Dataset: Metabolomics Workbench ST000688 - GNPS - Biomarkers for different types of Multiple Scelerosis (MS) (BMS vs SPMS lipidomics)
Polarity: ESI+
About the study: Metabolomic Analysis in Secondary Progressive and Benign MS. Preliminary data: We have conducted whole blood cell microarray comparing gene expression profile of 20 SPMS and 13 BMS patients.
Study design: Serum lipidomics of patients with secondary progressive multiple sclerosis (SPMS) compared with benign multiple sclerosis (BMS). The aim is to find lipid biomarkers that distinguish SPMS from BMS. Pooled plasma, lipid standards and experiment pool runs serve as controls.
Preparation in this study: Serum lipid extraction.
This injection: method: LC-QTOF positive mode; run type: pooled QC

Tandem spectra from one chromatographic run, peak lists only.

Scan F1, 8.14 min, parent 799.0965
dominant (over 50%): 781.6742; 184.0728 | intermediate (10 to 50%): 780.6711; 619.6199; 618.6179; 601.6127; 265.2720; 264.2680 | minor (up to 10%): 799.0985; 637.6283; 636.6297; 589.6109; 588.6097; 282.2802; 252.2720; 250.2503

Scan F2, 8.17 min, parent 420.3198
dominant (over 50%): 420.3188 | intermediate (10 to 50%): 411.3140; 162.9452 | minor (up to 10%): 411.8157; 362.3809; 355.0883; 338.9443; 325.0444; 325.0352; 313.0087; 275.1635; 264.2717; 240.0277; 222.0210; 184.0736; 180.9542; 166.0657; 136.9267

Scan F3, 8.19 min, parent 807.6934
dominant (over 50%): 807.6940 | intermediate (10 to 50%): 748.6200 | minor (up to 10%): 805.1302; 805.0181; 772.6649; 748.5652; 748.4999; 624.6270; 624.5714; 624.5069; 618.6221; 600.6116; 594.6071; 184.0735

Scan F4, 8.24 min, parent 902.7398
dominant (over 50%): 184.0724 | intermediate (10 to 50%): 867.7111 | minor (up to 10%): 872.6208; 843.5986; 842.6332; 743.5817; 613.4861; 611.4664; 589.4813; 575.5010; 573.4890

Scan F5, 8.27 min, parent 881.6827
dominant (over 50%): 881.6866 | intermediate (10 to 50%): 823.6702 | minor (up to 10%): 838.5908; 822.5573; 821.7097; 764.5930; 698.6362; 640.6009; 184.0697

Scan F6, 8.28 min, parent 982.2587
dominant (over 50%): 982.2615 | intermediate (10 to 50%): 445.1213; 371.1019; 355.0701 | minor (up to 10%): 922.6435; 907.7054; 519.1375; 503.1080; 429.0893; 415.0370; 359.0279; 341.0182; 299.0625; 297.0830; 285.0104; 281.0516; 266.9992; 223.0638

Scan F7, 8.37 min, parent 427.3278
dominant (over 50%): 427.3270 | intermediate (10 to 50%): 418.3201; 264.2680; 162.9457 | minor (up to 10%): 418.8247; 412.3376; 406.3371; 308.2029; 295.2035; 274.2509; 244.1361; 240.0301; 203.1229; 185.1147; 184.0735; 180.9584; 118.9213; 86.0991

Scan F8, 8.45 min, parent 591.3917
dominant (over 50%): 591.3972 | minor (up to 10%): 574.4035; 573.5611; 559.5439; 535.3328; 531.4079; 441.2934; 385.2308; 347.1792; 329.1682; 291.1164; 237.2436; 236.2382; 235.0491; 147.1166

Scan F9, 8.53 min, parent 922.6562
dominant (over 50%): 922.6603 | intermediate (10 to 50%): 909.7156; 837.6825; 778.6121 | minor (up to 10%): 887.7305; 864.7148; 863.5507; 862.6426; 840.6988; 654.6203; 644.5914; 335.2265; 301.1436

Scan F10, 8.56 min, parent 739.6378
dominant (over 50%): 739.6287 | intermediate (10 to 50%): 680.5002; 282.2788; 59.0626 | minor (up to 10%): 727.5509; 704.5825; 556.5129; 370.3537; 369.3540; 359.2220; 282.2961; 184.0688; 59.0815

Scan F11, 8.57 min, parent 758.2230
dominant (over 50%): 758.2224 | intermediate (10 to 50%): 503.1066; 429.0876; 281.0504; 184.0721 | minor (up to 10%): 415.0361; 369.1199; 359.0281; 355.0694; 341.0170; 326.9650; 299.0607; 295.1007; 266.9988; 239.0928; 221.0830; 207.0309; 147.0643

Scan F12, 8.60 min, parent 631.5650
dominant (over 50%): 263.2562; 262.2527 | intermediate (10 to 50%): 631.5681; 613.6133; 281.2662; 280.2630 | minor (up to 10%): 601.6088; 369.3893; 368.3895; 265.2714; 264.2689; 251.2558; 250.2538

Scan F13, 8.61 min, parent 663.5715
dominant (over 50%): 663.5621; 645.6373 | intermediate (10 to 50%): 627.6289; 607.3896; 551.3298; 495.2661; 439.2039; 369.3496; 279.2872; 278.2836 | minor (up to 10%): 613.6366; 526.9034; 383.1374; 297.2964; 296.2945; 266.2843; 263.2576; 262.2494

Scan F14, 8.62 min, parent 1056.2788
dominant (over 50%): 1056.2810 | intermediate (10 to 50%): 445.1204; 371.1017; 355.0703 | minor (up to 10%): 1052.9606; 874.6785; 815.5897; 519.1406; 503.1092; 429.0905; 415.0436; 359.0290; 341.0189; 299.0609; 297.0812; 281.0515; 266.9982; 223.0638

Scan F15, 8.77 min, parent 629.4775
dominant (over 50%): 629.4760 | intermediate (10 to 50%): 293.2087 | minor (up to 10%): 611.5792; 597.5583; 370.3528; 369.3526; 291.1942; 275.1990; 163.1474; 149.1358; 147.1192; 99.0805; 95.0905; 93.0720; 81.0704

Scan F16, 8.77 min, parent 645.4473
dominant (over 50%): 645.4427 | intermediate (10 to 50%): 627.6251; 263.2565; 262.2514 | minor (up to 10%): 615.6219; 551.5038; 533.3034; 439.2800; 369.3545; 345.1614; 290.2805; 281.2648; 280.2624; 279.2868; 277.2708; 264.2703; 251.2601; 189.1581

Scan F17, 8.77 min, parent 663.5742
dominant (over 50%): 645.6373; 607.3905; 551.3278; 495.2647 | intermediate (10 to 50%): 645.5569; 543.9199; 439.1996; 383.1394; 369.3504 | minor (up to 10%): 661.3152; 627.6322; 297.2577; 279.2891; 278.2838; 263.2577; 262.2507; 217.1931; 161.1328

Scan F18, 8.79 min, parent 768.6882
dominant (over 50%): 495.4061; 467.3761 | intermediate (10 to 50%): 709.5211; 627.5406; 579.5326; 389.3028; 282.2791; 184.0737; 88.1130; 88.0782 | minor (up to 10%): 708.9272; 547.4843; 512.3658; 481.4228; 369.3485; 341.3127; 155.1057; 89.1171

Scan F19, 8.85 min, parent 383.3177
dominant (over 50%): 383.3148 | intermediate (10 to 50%): 301.1397 | minor (up to 10%): 322.9820; 239.2339; 137.1307; 85.1020; 71.0496; 57.0791; 57.0723

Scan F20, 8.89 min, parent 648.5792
dominant (over 50%): 630.6209; 613.6031 | intermediate (10 to 50%): 592.4008; 442.3181; 442.2930; 441.2953; 348.1841; 347.1775; 281.2477; 280.2596; 255.2309; 252.2757; 235.0558; 147.1160

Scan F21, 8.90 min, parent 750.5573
dominant (over 50%): 750.5626; 633.6386 | intermediate (10 to 50%): 651.6468; 88.1123 | minor (up to 10%): 713.5789; 709.3810; 663.4515; 632.6322; 615.6254; 603.6284; 451.3629; 434.3498; 433.3531; 432.3481; 310.3108; 282.2759; 265.2739; 264.2677

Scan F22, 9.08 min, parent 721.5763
dominant (over 50%): 721.5770 | intermediate (10 to 50%): 397.2749 | minor (up to 10%): 719.2582; 686.6217; 580.5405; 451.2258; 347.2898; 184.0739; 88.1140; 59.0623

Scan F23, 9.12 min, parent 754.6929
dominant (over 50%): 754.6996 | intermediate (10 to 50%): 711.5709; 523.4689; 474.4653; 88.1125 | minor (up to 10%): 737.5623; 695.5513; 695.4601; 571.5332; 551.5117; 495.4437; 495.4248; 494.4201; 343.2235; 325.2298; 264.2704; 236.2358; 88.0766

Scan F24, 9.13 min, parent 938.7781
dominant (over 50%): 903.7428 | intermediate (10 to 50%): 601.5157; 575.5015 | minor (up to 10%): 920.7640; 906.7540; 885.7451; 823.6827; 649.5273; 647.5047; 623.5014; 621.4905; 603.5301; 599.4960; 577.5269; 576.5071; 549.4852; 311.2379; 285.2161

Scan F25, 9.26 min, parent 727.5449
dominant (over 50%): 727.5500 | minor (up to 10%): 725.2686; 725.1973; 709.7127; 709.6590; 709.5460; 696.5934; 667.5602; 479.3298; 478.3260; 427.3713; 359.2194; 358.2048; 337.2430; 335.2537

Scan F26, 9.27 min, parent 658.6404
dominant (over 50%): 640.6285 | intermediate (10 to 50%): 658.6479; 360.3521

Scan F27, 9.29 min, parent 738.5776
dominant (over 50%): 738.5848 | intermediate (10 to 50%): 680.6220; 577.5138; 440.3835; 439.3727 | minor (up to 10%): 700.6646; 576.5062; 549.4849; 521.4481; 520.4428; 493.4188; 465.3847; 464.3809; 463.3785; 441.3854; 438.3666; 437.3627; 80.9478

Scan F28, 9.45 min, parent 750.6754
dominant (over 50%): 750.6710 | intermediate (10 to 50%): 88.1124 | minor (up to 10%): 589.5191; 577.5183; 575.5014; 563.4966; 561.4852; 549.4871; 533.4571; 521.4542; 505.4234; 493.4245; 491.4088; 479.4090; 477.3947; 463.3759; 453.3933; 451.3758

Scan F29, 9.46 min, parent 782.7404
dominant (over 50%): 782.7362; 184.0723 | intermediate (10 to 50%): 723.4937; 599.4984; 551.5034; 502.4967; 264.2681; 88.1121 | minor (up to 10%): 577.5203; 523.4705; 236.2361; 88.0757

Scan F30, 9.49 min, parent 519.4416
dominant (over 50%): 519.4395 | intermediate (10 to 50%): 415.0322; 281.0508 | minor (up to 10%): 504.1148; 503.1065; 344.9874; 341.0179; 326.9645; 299.0612; 282.0497; 265.0194; 239.0924; 223.0631; 221.0840; 183.1715; 149.0448; 147.0643; 121.1017
